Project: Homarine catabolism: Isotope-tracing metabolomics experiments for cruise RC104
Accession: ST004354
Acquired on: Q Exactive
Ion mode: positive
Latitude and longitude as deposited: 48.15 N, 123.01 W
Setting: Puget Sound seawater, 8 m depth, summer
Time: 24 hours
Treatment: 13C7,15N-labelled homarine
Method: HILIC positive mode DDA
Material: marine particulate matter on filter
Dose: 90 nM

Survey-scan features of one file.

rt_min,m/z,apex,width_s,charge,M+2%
11.63,161.0919,1.2e4,19,-,-
11.63,167.0613,1.2e4,111,-,-
11.63,151.0897,9.5e3,15,-,-
11.65,240.0220,2.9e4,60,-,-
11.65,173.0920,2.1e4,22,-,-
11.65,210.0722,1.9e4,21,-,-
11.65,150.0864,1.3e4,18,-,-
11.65,273.2533,1.2e4,119,-,-
11.65,152.0868,1.1e4,18,-,-
11.65,170.0575,1.0e4,24,-,-
11.65,286.1128,1.0e4,20,-,-
11.65,112.0871,9.8e3,32,-,-
11.65,240.1421,8.6e3,21,-,-
11.65,77.0392,7.0e3,36,-,-
11.68,135.0666,2.6e4,21,-,-
11.68,166.0733,1.2e4,33,-,-
11.68,165.0302,9.0e3,42,-,-
11.68,187.1262,7.6e3,45,-,-
11.68,304.2477,7.0e3,18,-,-
11.68,352.2590,6.7e3,20,-,-
11.70,95.0495,2.8e4,22,-,-
11.70,123.0072,2.5e4,183,-,-
11.70,412.9470,1.2e4,28,-,-
11.70,384.4024,1.1e4,110,-,-
11.70,151.0834,1.1e4,19,-,-
11.70,229.9497,9.6e3,24,-,-
11.73,131.0469,1.6e4,18,-,-
11.73,256.1653,7.8e3,15,-,-
11.73,159.0076,7.6e3,18,-,-
11.73,186.0358,7.4e3,29,-,-
11.73,185.0769,7.2e3,14,-,-
11.73,89.0602,6.8e3,35,-,-
11.75,165.1466,1.1e4,138,-,-
11.75,269.9737,8.1e3,20,-,-
11.75,226.1800,7.3e3,18,-,-
11.75,503.9105,7.0e3,10,-,-
11.75,220.9194,6.9e3,21,-,-
11.77,438.9973,1.1e4,48,-,-
11.77,123.0654,9.1e3,96,-,-
11.77,397.9706,8.4e3,54,-,-
11.77,279.0010,8.0e3,30,-,-
11.77,170.0268,7.9e3,14,-,-
11.77,222.9524,7.7e3,11,-,-
11.79,237.9871,4.3e4,49,-,-
11.79,314.9974,4.1e4,185,-,-
11.79,319.1130,2.8e4,21,-,-
11.79,95.0495,2.3e4,9,-,-
11.79,437.9962,2.2e4,48,-,-
11.79,239.9846,1.8e4,33,-,-
11.79,219.9891,1.3e4,29,-,-
11.79,209.0518,1.2e4,25,-,-
11.79,186.9439,1.0e4,29,-,-
11.79,307.9559,9.2e3,28,-,-
11.79,196.0566,8.6e3,21,-,-
11.79,261.9458,8.3e3,21,-,-
11.79,345.9414,7.1e3,13,-,-
11.79,236.9530,6.8e3,21,-,-
11.82,88.0398,3.4e4,22,-,-
11.82,491.2230,1.3e4,18,-,-
11.82,131.0815,9.1e3,68,-,-
11.82,434.9291,7.4e3,11,-,-
11.82,498.9498,7.3e3,14,-,-
11.82,492.3232,7.0e3,26,-,-
11.84,128.9535,1.2e4,24,-,-
11.84,230.2476,8.5e3,36,-,-
11.84,517.8907,6.7e3,16,-,-
11.86,266.1231,3.4e4,29,-,-
11.86,227.0180,2.7e4,52,-,-
11.86,233.9802,1.6e4,40,-,-
11.86,414.9801,1.1e4,49,-,-
11.86,224.0365,1.1e4,134,-,-
11.86,162.0759,9.9e3,18,-,-
11.86,501.9133,8.9e3,25,-,-
11.86,311.9658,8.9e3,30,-,-
11.86,203.9554,8.0e3,7,-,-
11.86,346.9495,7.9e3,43,-,-
11.86,225.9839,7.8e3,22,-,-
11.89,396.9696,2.4e4,29,-,-
11.89,190.0708,9.8e3,22,-,-
11.89,198.0115,9.1e3,10,-,-
11.89,542.9402,8.3e3,30,-,-
11.89,303.9587,8.2e3,15,-,-
11.89,158.1539,7.4e3,35,-,-
11.89,195.1224,6.9e3,8,-,-
11.89,96.0448,6.8e3,15,-,-
11.91,223.0207,1.1e4,45,-,-
11.91,154.9476,1.0e4,33,-,-
11.91,99.5314,9.4e3,18,-,-
11.91,195.0877,9.2e3,11,-,-
11.91,190.9562,8.1e3,30,-,-
11.93,237.0007,1.1e4,54,-,-
11.93,285.1998,7.9e3,10,-,-
11.93,523.8953,7.5e3,30,-,-
11.96,111.0204,7.8e3,11,-,-
11.96,101.0349,7.3e3,18,-,-
11.98,361.1529,9.0e3,17,-,-
11.98,325.1124,7.4e3,18,-,-
11.98,192.1745,6.8e3,12,-,-
12.00,242.0785,1.1e4,18,-,-
12.00,145.9342,9.5e3,48,-,-
12.00,74.0328,8.7e3,12,-,-
12.02,279.0588,2.6e4,15,-,-
12.02,133.0614,2.1e4,5,-,-
12.02,238.0323,1.0e4,19,-,-
12.02,145.9854,8.8e3,87,-,-
12.02,83.5364,7.6e3,19,-,-
12.04,136.0618,2.9e4,48,-,-
12.04,348.0699,2.7e4,32,-,-
12.04,238.0449,2.0e4,11,-,-
12.04,212.0570,1.2e4,21,-,-
12.04,239.0520,1.1e4,23,-,-
12.04,198.0525,1.1e4,12,-,-
12.04,186.1851,8.7e3,36,-,-
12.04,115.9642,6.7e3,11,-,-
12.07,132.0655,1.9e4,23,-,-
12.07,274.0683,1.6e4,18,-,-
12.07,388.1809,1.4e4,26,-,-
12.07,69.0342,8.6e3,10,-,-
12.07,392.2871,8.1e3,68,-,-
12.07,120.0809,7.9e3,8,-,-
12.07,179.1622,6.7e3,30,-,-
12.09,233.0381,4.6e4,24,-,-
12.09,365.1050,3.7e4,12,-,-
12.09,105.0742,2.7e4,22,-,-
12.09,308.0400,2.2e4,26,-,-
12.09,292.0625,2.2e4,26,-,-
12.09,257.1526,1.9e4,80,-,-
12.09,257.0994,1.6e4,22,-,-
12.09,307.0059,1.4e4,8,-,-
12.09,253.0797,1.2e4,23,-,-
12.09,295.0362,1.0e4,14,-,-
12.09,219.0669,9.4e3,11,-,-
12.09,232.0506,8.5e3,24,-,-
12.09,105.0590,8.4e3,18,-,-
12.12,107.0657,4.2e4,22,-,-
12.12,134.0570,3.8e4,22,-,-
12.12,135.0603,3.5e4,22,-,-
12.12,87.0486,3.4e4,19,-,-
12.12,258.0966,3.2e4,22,-,-
12.12,171.0763,2.8e4,21,-,-
12.12,86.0516,2.7e4,22,-,-
12.12,229.0668,1.8e4,24,-,-
12.12,86.0453,1.7e4,23,-,-
12.12,106.0528,1.3e4,36,-,-
12.12,323.0964,1.2e4,18,-,-
12.12,206.0773,1.1e4,17,-,-
12.12,104.0620,9.3e3,18,-,-
12.12,99.0407,8.8e3,51,-,-
12.12,240.1421,7.4e3,17,-,-
12.14,88.0520,3.3e4,22,-,-
12.14,217.0700,2.7e4,22,-,-
12.14,106.0687,2.4e4,22,-,-
12.14,134.0632,2.1e4,24,-,-
12.14,317.0826,2.1e4,21,-,-
12.14,103.0523,1.9e4,23,-,-
12.14,164.0802,1.6e4,13,-,-
12.14,233.0475,1.5e4,21,-,-
12.14,215.0888,1.3e4,30,-,-
12.14,249.0156,9.7e3,25,-,-
12.14,74.5312,9.5e3,10,-,-
12.14,336.3255,7.7e3,35,-,-
12.16,357.0261,2.2e4,24,-,-
12.16,133.0536,1.5e4,23,-,-
12.16,216.0730,1.4e4,23,-,-
12.16,212.0533,1.3e4,15,-,-
12.16,125.0470,1.0e4,59,-,-
12.16,156.0785,9.7e3,23,-,-
12.16,359.0237,9.6e3,17,-,-
12.16,527.1579,9.5e3,19,-,-
12.16,211.1076,8.5e3,30,-,-
12.16,296.0454,8.1e3,38,-,-
12.16,234.0405,7.7e3,14,-,-
12.16,133.0635,7.5e3,15,-,-
12.18,180.0616,4.3e4,18,-,-
12.18,95.0495,2.8e4,11,-,-
12.18,174.0760,1.2e4,19,-,-
12.18,294.0600,1.1e4,18,-,-
12.18,99.9877,8.6e3,55,-,-
12.18,107.0606,8.3e3,19,-,-
12.18,161.1283,7.4e3,17,-,-
12.18,256.0897,6.8e3,13,-,-
12.21,85.0483,4.4e4,22,-,-
12.21,87.0549,1.9e4,22,-,-
12.21,85.0289,1.5e4,17,-,-
12.21,103.0586,1.4e4,15,-,-
12.21,213.0538,1.4e4,22,-,-
12.21,83.0657,1.2e4,73,-,-
12.21,238.0526,9.4e3,21,-,-
12.21,230.2476,7.6e3,23,-,-
12.21,141.1134,7.3e3,23,-,-
12.23,132.0565,1.8e4,10,-,-
12.23,268.0601,1.7e4,22,-,-
12.23,141.0062,1.3e4,15,-,-
12.23,232.0040,1.0e4,25,-,-
12.23,192.0241,1.0e4,22,-,-
12.25,291.0285,1.6e4,26,-,-
12.25,336.0522,1.2e4,25,-,-
12.28,168.0782,2.4e4,37,-,-
12.28,215.0890,1.7e4,21,-,-
12.28,166.0733,1.2e4,32,-,-
